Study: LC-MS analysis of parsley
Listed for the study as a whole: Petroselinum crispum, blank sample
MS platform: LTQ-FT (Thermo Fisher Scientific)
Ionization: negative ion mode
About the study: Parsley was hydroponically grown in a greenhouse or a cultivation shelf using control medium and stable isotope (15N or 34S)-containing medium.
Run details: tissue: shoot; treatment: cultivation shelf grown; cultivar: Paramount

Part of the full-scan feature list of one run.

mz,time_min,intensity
883.3812,44.62,5.5e4
813.3763,44.62,5.1e4
811.3601,44.62,4.0e4
769.3863,44.62,3.6e4
509.1301,44.62,2.5e4
529.2139,44.62,2.4e4
485.1666,44.64,4.9e4
905.3302,44.64,4.3e4
458.1879,44.64,3.9e4
727.3752,44.64,2.7e4
547.2029,44.64,2.5e4
483.2086,44.64,2.4e4
431.1690,44.64,2.4e4
837.3970,44.64,2.3e4
881.3659,44.64,2.2e4
762.2250,44.67,7.4e4
729.3912,44.67,3.5e4
693.2775,44.70,2.8e4
621.2763,44.70,2.2e4
431.0985,44.73,8.4e4
565.1564,44.73,4.6e4
761.3240,44.73,3.6e4
1017.4406,44.73,3.4e4
611.1620,44.73,2.7e4
547.2037,44.73,2.6e4
368.1066,44.76,6.8e4
561.1828,44.76,4.2e4
453.1403,44.76,3.7e4
699.3814,44.76,3.5e4
863.2609,44.76,3.3e4
565.1778,44.76,3.2e4
501.1617,44.76,2.2e4
431.1562,44.80,1.1e5
779.2348,44.80,1.0e5
843.2003,44.80,6.7e4
933.3252,44.80,4.0e4
819.2361,44.80,3.3e4
511.2398,44.80,3.3e4
1019.4576,44.80,3.2e4
549.2194,44.80,3.2e4
977.2589,44.80,3.2e4
494.1518,44.80,3.2e4
779.2811,44.80,2.9e4
947.3396,44.80,2.4e4
959.3051,44.80,2.3e4
897.3049,44.80,2.2e4
913.2626,44.83,1.1e5
845.2163,44.83,6.6e4
879.3505,44.83,4.6e4
862.2048,44.83,4.0e4
827.2628,44.83,3.8e4
915.3506,44.83,3.2e4
1087.2817,44.83,2.9e4
1125.2973,44.83,2.7e4
1105.3800,44.83,2.6e4
947.4140,44.83,2.6e4
347.1171,44.83,2.4e4
1275.4250,44.83,2.4e4
1105.2344,44.87,8.7e4
927.2781,44.87,7.9e4
759.2188,44.87,6.4e4
937.2836,44.87,5.5e4
737.1799,44.87,5.4e4
1011.3576,44.87,5.2e4
599.2567,44.87,5.1e4
1255.3646,44.87,4.4e4
545.1155,44.87,3.9e4
477.1618,44.87,3.5e4
1257.3202,44.87,3.4e4
865.2989,44.87,3.4e4
614.1739,44.87,2.8e4
1263.4076,44.87,2.8e4
717.1175,44.90,1.1e5
923.3412,44.90,5.1e4
1235.3010,44.90,3.6e4
413.0973,44.90,3.4e4
411.0868,44.90,3.3e4
971.3040,44.90,3.3e4
305.0160,44.90,3.1e4
1313.4054,44.90,3.1e4
877.2994,44.90,2.5e4
901.2466,44.90,2.2e4
1285.3538,44.94,6.9e4
1163.2786,44.94,6.8e4
985.3207,44.94,5.0e4
1069.4013,44.94,4.0e4
525.1833,44.94,3.2e4
817.2608,44.94,3.1e4
885.3051,44.94,2.4e4
614.1843,44.97,4.3e4
1281.3431,44.97,4.2e4
633.2410,44.97,4.1e4
995.3268,44.97,4.0e4
1045.3433,44.97,3.6e4
176.2517,44.97,3.4e4
935.1550,44.97,2.8e4
881.2678,45.01,4.6e4
881.1910,45.01,4.5e4
603.1574,45.01,4.0e4
472.1430,45.01,4.0e4
